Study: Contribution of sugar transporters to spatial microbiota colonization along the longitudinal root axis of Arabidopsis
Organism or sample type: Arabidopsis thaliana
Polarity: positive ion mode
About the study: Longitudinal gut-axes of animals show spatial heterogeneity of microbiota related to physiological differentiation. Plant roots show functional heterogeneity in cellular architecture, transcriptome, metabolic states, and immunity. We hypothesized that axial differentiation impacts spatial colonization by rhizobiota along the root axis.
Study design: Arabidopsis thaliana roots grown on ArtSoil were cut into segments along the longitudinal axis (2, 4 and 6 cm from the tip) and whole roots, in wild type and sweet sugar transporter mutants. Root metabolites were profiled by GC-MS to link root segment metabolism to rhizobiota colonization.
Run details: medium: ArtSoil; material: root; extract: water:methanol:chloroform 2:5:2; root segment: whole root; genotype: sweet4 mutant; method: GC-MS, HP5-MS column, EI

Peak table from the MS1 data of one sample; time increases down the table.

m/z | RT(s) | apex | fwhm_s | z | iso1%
341.0 | 528 | 2.9e3 | 2 | 1 | 35
429.1 | 528 | 1.7e3 | 1 | - | -
231.0 | 529 | 5.3e3 | 1 | 1 | 20
106.0 | 530 | 6.3e3 | 2 | - | -
136.0 | 530 | 1.0e4 | 2 | 1 | 15
129.0 | 531 | 2.8e3 | 2 | - | -
173.0 | 531 | 2.1e3 | 2 | - | -
146.1 | 532 | 3.6e3 | 1 | - | -
218.1 | 532 | 9.0e3 | 1 | - | -
117.0 | 532 | 8.2e3 | 2 | - | -
219.1 | 532 | 5.1e3 | 2 | - | -
232.1 | 532 | 1.8e3 | 1 | - | -
220.0 | 532 | 1.8e3 | 1 | - | -
210.9 | 532 | 1.5e3 | 2 | - | -
100.0 | 532 | 4.5e3 | 2 | - | -
143.0 | 534 | 2.8e3 | 2 | - | -
341.0 | 535 | 2.8e3 | 2 | - | -
156.1 | 536 | 3.2e3 | 2 | - | -
85.1 | 536 | 4.0e3 | 2 | - | -
117.0 | 540 | 9.1e3 | 2 | - | -
185.0 | 540 | 1.7e3 | 2 | - | -
201.1 | 540 | 1.6e3 | 1 | - | -
203.0 | 540 | 1.6e3 | 1 | - | -
112.0 | 540 | 6.7e3 | 1 | - | -
256.1 | 540 | 4.9e3 | 1 | 1 | 20
118.0 | 540 | 2.6e3 | 2 | - | -
68.0 | 540 | 1.6e3 | 2 | - | -
162.0 | 540 | 3.9e3 | 1 | - | -
145.0 | 540 | 1.8e3 | 1 | - | -
132.0 | 541 | 3.4e3 | 3 | - | -
217.0 | 541 | 2.2e3 | 2 | - | -
86.0 | 541 | 8.0e3 | 2 | - | -
100.0 | 541 | 5.0e3 | 2 | - | -
276.1 | 541 | 4.4e3 | 1 | 1 | 31
249.1 | 541 | 3.9e3 | 2 | - | -
250.1 | 541 | 2.0e3 | 1 | 1 | 21
248.1 | 541 | 1.3e4 | 2 | - | -
101.0 | 541 | 2.0e3 | 3 | - | -
87.0 | 542 | 2.1e3 | 3 | - | -
143.0 | 542 | 1.4e3 | 5 | - | -
172.0 | 542 | 5.4e3 | 1 | - | -
129.0 | 542 | 3.8e3 | 2 | - | -
173.0 | 542 | 2.9e3 | 2 | - | -
218.1 | 542 | 1.8e3 | 2 | - | -
116.0 | 542 | 2.6e3 | 2 | - | -
61.0 | 542 | 2.1e3 | 4 | - | -
109.0 | 542 | 2.0e3 | 2 | - | -
156.1 | 543 | 2.5e3 | 2 | - | -
111.0 | 543 | 1.6e3 | 2 | - | -
183.0 | 543 | 4.5e3 | 1 | - | -
156.0 | 543 | 2.2e3 | 2 | - | -
81.0 | 545 | 1.5e3 | 4 | - | -
85.1 | 545 | 2.0e3 | 2 | - | -
98.0 | 545 | 1.8e3 | 2 | - | -
175.0 | 545 | 1.5e3 | 2 | - | -
250.9 | 545 | 1.7e3 | 1 | 1 | 26
266.9 | 545 | 1.6e3 | 2 | - | -
431.1 | 546 | 1.0e4 | 1 | 1 | 33
191.0 | 546 | 1.9e3 | 2 | - | -
207.9 | 546 | 1.5e3 | 3 | - | -
116.0 | 546 | 6.6e3 | 2 | - | -
101.0 | 546 | 3.1e3 | 2 | - | -
240.0 | 546 | 2.2e3 | 2 | - | -
144.0 | 546 | 2.0e3 | 2 | - | -
71.1 | 548 | 8.0e3 | 2 | - | -
85.1 | 548 | 5.8e3 | 2 | - | -
83.0 | 548 | 2.4e3 | 2 | - | -
84.0 | 548 | 2.0e3 | 2 | - | -
99.0 | 548 | 1.9e3 | 2 | - | -
113.1 | 548 | 4.0e3 | 2 | - | -
203.0 | 548 | 1.8e3 | 2 | - | -
201.0 | 548 | 1.7e3 | 1 | - | -
185.0 | 548 | 1.6e3 | 2 | - | -
254.1 | 549 | 4.1e3 | 1 | 1 | 28
136.0 | 549 | 1.6e3 | 2 | - | -
180.0 | 550 | 3.8e3 | 1 | 1 | 18
215.1 | 550 | 3.8e3 | 1 | - | -
202.0 | 550 | 2.0e3 | 2 | - | -
129.0 | 551 | 3.0e3 | 2 | - | -
82.0 | 552 | 1.5e3 | 2 | - | -
183.0 | 553 | 2.6e3 | 2 | - | -
115.0 | 555 | 2.9e3 | 2 | - | -
281.0 | 555 | 1.9e3 | 2 | 1 | 24
129.0 | 556 | 2.4e3 | 1 | - | -
116.0 | 556 | 5.0e3 | 3 | - | -
144.0 | 556 | 2.3e3 | 1 | - | -
227.0 | 556 | 1.3e4 | 1 | 1 | 14
100.0 | 556 | 6.7e3 | 2 | - | -
202.0 | 556 | 3.4e3 | 1 | 1 | 20
179.0 | 556 | 3.0e3 | 2 | - | -
200.0 | 556 | 1.7e3 | 2 | - | -
186.0 | 556 | 2.9e3 | 1 | 1 | 20
205.1 | 557 | 4.9e3 | 2 | - | -
292.1 | 557 | 1.3e4 | 1 | 1 | 26
102.0 | 557 | 4.9e3 | 2 | - | -
307.1 | 557 | 2.4e3 | 2 | 1 | 27
103.0 | 557 | 7.8e3 | 2 | - | -
117.0 | 557 | 6.9e3 | 2 | - | -
217.0 | 557 | 1.9e3 | 2 | - | -
175.0 | 557 | 1.5e3 | 2 | - | -
119.0 | 557 | 2.3e3 | 2 | - | -
183.0 | 557 | 2.1e3 | 2 | - | -
101.0 | 558 | 4.9e3 | 2 | - | -
341.0 | 558 | 2.8e3 | 1 | 1 | 29
222.0 | 558 | 1.9e3 | 1 | 1 | 24
95.0 | 558 | 1.6e3 | 2 | - | -
89.0 | 559 | 1.7e3 | 3 | - | -
86.0 | 559 | 3.2e3 | 2 | - | -
285.1 | 560 | 6.6e3 | 1 | 1 | 25
174.1 | 560 | 3.4e3 | 1 | - | -
241.1 | 561 | 1.0e4 | 1 | 1 | 22
255.1 | 561 | 5.3e3 | 2 | - | -
99.0 | 561 | 5.1e3 | 2 | - | -
256.1 | 561 | 5.0e3 | 2 | - | -
113.0 | 561 | 3.3e3 | 1 | - | -
257.0 | 561 | 1.8e3 | 1 | - | -
245.0 | 562 | 1.2e4 | 2 | 1 | 24
143.0 | 562 | 2.2e3 | 2 | - | -
341.0 | 563 | 1.7e3 | 2 | 1 | 34
205.0 | 565 | 1.5e3 | 1 | 1 | 18
103.0 | 565 | 5.9e3 | 2 | - | -
191.0 | 565 | 1.6e3 | 3 | - | -
193.0 | 566 | 1.6e3 | 2 | - | -
221.1 | 567 | 1.3e4 | 1 | 1 | 26
281.0 | 567 | 7.7e3 | 2 | 1 | 29
267.0 | 567 | 5.5e3 | 2 | - | -
355.1 | 567 | 5.5e3 | 2 | - | -
443.1 | 567 | 4.5e3 | 2 | 1 | 42
356.0 | 567 | 2.3e3 | 1 | - | -
268.0 | 567 | 2.0e3 | 2 | - | -
357.1 | 567 | 1.5e3 | 1 | 1 | 31
129.0 | 567 | 2.4e3 | 1 | - | -
217.0 | 568 | 3.0e3 | 2 | - | -
213.0 | 568 | 2.2e3 | 1 | 1 | 23
225.1 | 569 | 1.8e3 | 2 | 1 | 21
119.0 | 570 | 2.3e3 | 2 | - | -
132.0 | 570 | 1.2e4 | 2 | - | -
105.0 | 570 | 2.6e3 | 2 | - | -
187.1 | 570 | 2.5e3 | 1 | - | -
81.1 | 571 | 7.7e3 | 2 | - | -
171.1 | 571 | 2.9e3 | 2 | - | -
143.1 | 571 | 2.5e3 | 2 | - | -
61.0 | 571 | 2.4e3 | 2 | - | -
101.0 | 571 | 2.2e3 | 3 | - | -
141.1 | 571 | 1.9e3 | 2 | - | -
185.0 | 571 | 1.8e3 | 2 | - | -
82.1 | 571 | 1.3e4 | 1 | - | -
67.0 | 571 | 8.8e3 | 2 | - | -
157.1 | 571 | 8.0e3 | 2 | 1 | 16
86.1 | 571 | 5.3e3 | 2 | - | -
153.1 | 571 | 2.2e3 | 1 | - | -
240.0 | 572 | 1.7e3 | 2 | - | -
241.0 | 573 | 6.3e3 | 1 | - | -
256.0 | 573 | 2.0e3 | 1 | 1 | 20
242.1 | 573 | 1.9e3 | 1 | - | -
91.0 | 576 | 7.4e3 | 2 | - | -
65.0 | 576 | 2.5e3 | 2 | - | -
62.9 | 576 | 1.6e3 | 10 | - | -
189.1 | 576 | 1.2e4 | 1 | - | -
208.0 | 576 | 4.9e3 | 2 | - | -
217.1 | 576 | 3.8e3 | 2 | - | -
163.0 | 576 | 3.3e3 | 1 | - | -
89.0 | 576 | 2.9e3 | 2 | - | -
85.0 | 576 | 2.6e3 | 2 | - | -
172.0 | 576 | 2.6e3 | 1 | - | -
86.0 | 576 | 2.3e3 | 2 | - | -
90.0 | 576 | 1.6e3 | 2 | - | -
209.0 | 576 | 1.5e3 | 2 | - | -
306.1 | 576 | 1.4e4 | 1 | 1 | 29
216.1 | 576 | 9.9e3 | 1 | - | -
132.0 | 576 | 9.4e3 | 1 | - | -
117.0 | 576 | 9.0e3 | 2 | - | -
207.0 | 576 | 8.1e3 | 2 | - | -
114.0 | 576 | 7.2e3 | 1 | - | -
103.0 | 576 | 7.2e3 | 2 | - | -
101.0 | 576 | 6.8e3 | 2 | - | -
190.1 | 576 | 5.7e3 | 1 | - | -
115.0 | 576 | 4.2e3 | 2 | - | -
174.0 | 576 | 3.7e3 | 2 | - | -
191.0 | 576 | 3.6e3 | 2 | - | -
102.0 | 576 | 3.1e3 | 2 | - | -
118.0 | 576 | 2.6e3 | 2 | - | -
143.9 | 576 | 2.4e3 | 1 | - | -
158.0 | 576 | 2.0e3 | 1 | - | -
129.0 | 576 | 1.9e3 | 2 | - | -
88.0 | 576 | 1.8e3 | 2 | - | -
84.0 | 576 | 1.8e3 | 2 | - | -
175.0 | 576 | 1.7e3 | 1 | - | -
159.0 | 576 | 1.6e3 | 1 | - | -
173.0 | 576 | 2.0e3 | 1 | - | -
99.1 | 576 | 1.6e3 | 2 | - | -
221.1 | 579 | 3.7e3 | 1 | 1 | 27
230.1 | 579 | 2.5e3 | 1 | - | -
281.0 | 579 | 2.2e3 | 2 | - | -
355.1 | 579 | 1.6e3 | 1 | 1 | 37
129.0 | 580 | 3.5e3 | 2 | - | -
179.0 | 583 | 1.5e3 | 2 | 1 | 22
202.0 | 583 | 1.6e3 | 1 | - | -
101.9 | 585 | 1.9e3 | 2 | - | -
247.1 | 586 | 3.0e3 | 2 | 1 | 21
101.0 | 586 | 3.2e3 | 2 | - | -
116.0 | 586 | 5.5e3 | 2 | - | -
306.1 | 586 | 1.1e4 | 2 | - | -
234.1 | 586 | 7.8e3 | 2 | - | -
143.1 | 586 | 7.5e3 | 2 | - | -
233.1 | 586 | 7.3e3 | 2 | - | -
144.0 | 586 | 2.5e3 | 1 | - | -
203.1 | 586 | 2.3e3 | 2 | - | -
335.0 | 586 | 1.4e3 | 1 | - | -
307.1 | 586 | 5.2e3 | 1 | 1 | 35
245.0 | 586 | 2.5e3 | 1 | - | -
235.1 | 586 | 2.2e3 | 1 | - | -
198.0 | 586 | 1.7e3 | 1 | - | -
240.1 | 588 | 4.2e3 | 2 | 1 | 27
355.0 | 589 | 1.8e3 | 2 | 1 | 36
281.0 | 589 | 3.5e3 | 2 | 1 | 27
101.0 | 589 | 1.3e4 | 1 | - | -
217.1 | 589 | 1.2e4 | 1 | - | -
71.0 | 589 | 1.2e4 | 2 | - | -
129.0 | 589 | 6.7e3 | 2 | - | -
115.0 | 589 | 6.5e3 | 2 | - | -
175.0 | 589 | 4.8e3 | 1 | 1 | 20
291.1 | 589 | 3.8e3 | 1 | 1 | 30
163.0 | 589 | 3.2e3 | 1 | 1 | 14
135.0 | 589 | 3.0e3 | 2 | - | -
232.1 | 589 | 2.5e3 | 2 | - | -
99.0 | 589 | 2.0e3 | 2 | - | -
267.0 | 589 | 1.9e3 | 2 | 1 | 27
189.0 | 589 | 1.8e3 | 2 | - | -
171.0 | 589 | 1.7e3 | 2 | - | -
335.1 | 589 | 9.7e3 | 1 | 1 | 33
72.1 | 589 | 8.1e3 | 2 | - | -
218.1 | 589 | 6.5e3 | 1 | - | -
91.0 | 589 | 5.2e3 | 2 | - | -
191.0 | 589 | 3.6e3 | 2 | - | -
293.1 | 589 | 2.7e3 | 1 | 1 | 31
231.1 | 589 | 2.4e3 | 1 | - | -
102.0 | 589 | 2.3e3 | 2 | - | -
85.0 | 589 | 1.8e3 | 2 | - | -
190.0 | 589 | 1.7e3 | 2 | - | -
177.0 | 589 | 1.6e3 | 2 | - | -
265.0 | 589 | 1.5e3 | 2 | - | -
61.0 | 589 | 2.2e3 | 2 | - | -
83.0 | 589 | 2.1e3 | 2 | - | -
113.0 | 589 | 1.9e3 | 2 | - | -
157.0 | 589 | 1.8e3 | 2 | - | -
219.1 | 590 | 3.7e3 | 2 | - | -
111.1 | 590 | 5.3e3 | 2 | - | -
303.1 | 590 | 2.3e3 | 1 | 1 | 27
95.0 | 590 | 2.1e3 | 2 | - | -
185.0 | 590 | 1.9e3 | 2 | - | -
171.0 | 593 | 3.2e3 | 3 | - | -
204.0 | 594 | 4.3e3 | 2 | - | -
186.1 | 594 | 2.3e3 | 2 | - | -
130.1 | 594 | 1.3e4 | 2 | - | -
203.1 | 594 | 1.1e4 | 1 | - | -
293.1 | 594 | 1.1e4 | 1 | 1 | 30
133.0 | 594 | 9.8e3 | 2 | - | -
320.1 | 594 | 8.7e3 | 1 | 1 | 32
132.0 | 594 | 6.8e3 | 2 | - | -
102.0 | 594 | 5.4e3 | 2 | - | -
230.1 | 594 | 3.9e3 | 2 | - | -
115.0 | 594 | 3.7e3 | 2 | - | -
191.1 | 594 | 3.6e3 | 2 | - | -
86.0 | 594 | 3.2e3 | 2 | - | -
174.0 | 594 | 2.4e3 | 2 | - | -
159.0 | 594 | 2.2e3 | 2 | - | -
160.0 | 594 | 2.2e3 | 2 | - | -
205.0 | 594 | 2.1e3 | 1 | - | -
216.0 | 594 | 1.6e3 | 1 | - | -
231.0 | 594 | 1.6e3 | 2 | - | -
188.0 | 594 | 1.6e3 | 2 | - | -
202.1 | 594 | 1.0e4 | 2 | - | -
114.1 | 594 | 4.6e3 | 2 | - | -
116.0 | 594 | 2.5e3 | 2 | - | -
172.0 | 594 | 2.3e3 | 2 | - | -
158.0 | 594 | 1.8e3 | 2 | - | -
140.0 | 594 | 1.7e3 | 2 | - | -
98.1 | 594 | 2.9e3 | 2 | - | -
87.1 | 594 | 5.9e3 | 2 | - | -
99.1 | 594 | 4.9e3 | 2 | - | -
70.1 | 594 | 4.9e3 | 2 | - | -
83.0 | 594 | 4.5e3 | 2 | - | -
84.1 | 594 | 4.0e3 | 2 | - | -
154.1 | 594 | 3.1e3 | 2 | - | -
198.1 | 594 | 2.6e3 | 2 | - | -
112.0 | 594 | 2.3e3 | 2 | - | -
89.0 | 595 | 4.3e3 | 2 | - | -
113.1 | 595 | 3.7e3 | 2 | - | -
157.0 | 595 | 3.0e3 | 2 | - | -
141.1 | 595 | 2.3e3 | 2 | - | -
96.0 | 595 | 2.2e3 | 2 | - | -
228.1 | 595 | 6.1e3 | 1 | 1 | 23
97.0 | 595 | 4.2e3 | 2 | - | -
173.0 | 595 | 1.9e3 | 2 | - | -
142.1 | 596 | 3.3e3 | 2 | - | -
174.1 | 597 | 2.2e3 | 1 | - | -
228.1 | 598 | 1.8e3 | 2 | - | -
156.1 | 599 | 3.4e3 | 2 | - | -
181.1 | 599 | 3.2e3 | 2 | - | -
337.1 | 599 | 4.0e3 | 1 | 1 | 22
153.0 | 599 | 2.6e3 | 1 | - | -
238.0 | 599 | 1.8e3 | 2 | - | -
283.1 | 599 | 8.2e3 | 2 | 1 | 24
443.2 | 600 | 7.0e3 | 2 | - | -
261.0 | 600 | 3.6e3 | 1 | 1 | 20
445.1 | 600 | 2.7e3 | 1 | 1 | 26
158.0 | 600 | 2.7e3 | 2 | - | -
339.0 | 600 | 2.3e3 | 2 | - | -
322.9 | 600 | 1.9e3 | 1 | 1 | 34
265.0 | 600 | 1.7e3 | 1 | - | -
204.0 | 600 | 1.5e3 | 2 | - | -
208.0 | 600 | 1.5e3 | 2 | - | -
189.0 | 600 | 1.4e3 | 2 | - | -
191.0 | 600 | 5.2e3 | 2 | 1 | 23
444.2 | 600 | 3.4e3 | 2 | - | -
205.0 | 600 | 2.7e3 | 2 | - | -
254.1 | 600 | 4.1e3 | 2 | - | -
239.1 | 600 | 5.6e3 | 2 | 1 | 24
255.1 | 600 | 1.7e3 | 1 | - | -
83.0 | 600 | 1.8e3 | 3 | - | -
71.0 | 602 | 2.6e3 | 5 | - | -
219.0 | 602 | 2.3e3 | 2 | - | -
72.0 | 602 | 1.1e4 | 2 | - | -
114.1 | 602 | 7.8e3 | 2 | - | -
111.1 | 602 | 5.8e3 | 2 | - | -
128.1 | 602 | 5.8e3 | 2 | - | -
143.1 | 602 | 5.4e3 | 2 | - | -
115.0 | 602 | 2.6e3 | 4 | - | -
303.2 | 602 | 2.4e3 | 2 | 1 | 27
185.0 | 602 | 1.6e3 | 2 | - | -
145.1 | 602 | 1.4e4 | 2 | - | -
95.0 | 602 | 2.5e3 | 2 | - | -
174.0 | 602 | 1.7e3 | 2 | - | -
243.0 | 603 | 2.0e3 | 2 | - | -
100.0 | 603 | 2.0e3 | 2 | - | -
139.0 | 603 | 2.5e3 | 2 | - | -
224.0 | 603 | 1.8e3 | 1 | 1 | 21
181.1 | 604 | 2.4e3 | 2 | - | -
156.1 | 604 | 1.6e3 | 2 | - | -
283.1 | 604 | 1.6e3 | 2 | - | -
220.1 | 604 | 1.1e4 | 2 | 1 | 23
102.0 | 604 | 3.2e3 | 2 | - | -
154.1 | 604 | 2.9e3 | 2 | - | -
275.1 | 604 | 1.8e3 | 2 | - | -
129.0 | 605 | 7.8e3 | 2 | - | -
141.0 | 605 | 4.7e3 | 2 | - | -
143.0 | 605 | 5.6e3 | 1 | - | -
159.0 | 605 | 3.1e3 | 2 | - | -
97.1 | 605 | 2.6e3 | 2 | - | -
125.0 | 605 | 2.6e3 | 1 | - | -
83.0 | 605 | 2.2e3 | 2 | - | -
104.0 | 605 | 1.9e3 | 2 | - | -
217.1 | 605 | 2.1e3 | 2 | - | -
143.0 | 608 | 3.1e3 | 2 | - | -
97.0 | 608 | 2.3e3 | 3 | - | -
159.0 | 608 | 1.6e3 | 2 | - | -
129.0 | 608 | 2.0e3 | 3 | - | -
141.0 | 608 | 2.0e3 | 2 | - | -
88.0 | 608 | 1.6e3 | 2 | - | -
103.0 | 609 | 5.0e3 | 2 | - | -
229.0 | 609 | 1.8e3 | 1 | - | -
219.1 | 609 | 2.5e3 | 2 | - | -
114.1 | 610 | 5.3e3 | 2 | - | -
373.1 | 612 | 9.4e3 | 2 | 1 | 35
61.0 | 612 | 1.9e3 | 3 | - | -
139.9 | 612 | 1.6e3 | 2 | - | -
185.0 | 613 | 2.2e3 | 1 | - | -
129.1 | 613 | 2.7e3 | 2 | - | -
220.0 | 613 | 1.6e3 | 1 | - | -
117.0 | 613 | 1.3e4 | 2 | - | -
116.1 | 613 | 1.0e4 | 2 | - | -
74.0 | 613 | 6.0e3 | 2 | - | -
234.0 | 613 | 2.6e3 | 1 | 1 | 23
118.0 | 613 | 2.2e3 | 2 | - | -
144.0 | 613 | 2.2e3 | 2 | - | -
159.0 | 613 | 2.1e3 | 1 | - | -
245.0 | 613 | 4.6e3 | 2 | 1 | 28
146.1 | 613 | 2.8e3 | 2 | - | -
100.0 | 613 | 2.5e3 | 3 | - | -
202.0 | 613 | 2.0e3 | 1 | - | -
102.0 | 614 | 3.3e3 | 2 | - | -
218.0 | 615 | 2.3e3 | 2 | - | -
228.0 | 616 | 3.9e3 | 2 | - | -
86.0 | 617 | 2.2e3 | 2 | - | -
175.0 | 617 | 2.1e3 | 2 | - | -
174.1 | 617 | 8.9e3 | 2 | - | -
248.1 | 617 | 8.4e3 | 1 | 1 | 28
290.1 | 617 | 3.7e3 | 1 | 1 | 24
129.1 | 619 | 2.3e3 | 2 | - | -
257.0 | 619 | 2.3e3 | 2 | 1 | 22
185.1 | 620 | 2.2e3 | 2 | - | -
350.1 | 622 | 1.5e3 | 2 | 1 | 36
142.0 | 622 | 2.1e3 | 2 | - | -
66.9 | 623 | 1.5e3 | 6 | - | -
129.1 | 623 | 3.0e3 | 2 | - | -
185.1 | 623 | 1.7e3 | 2 | - | -
70.0 | 624 | 2.6e3 | 2 | - | -
201.0 | 624 | 2.1e3 | 2 | - | -
257.1 | 626 | 3.8e3 | 2 | - | -
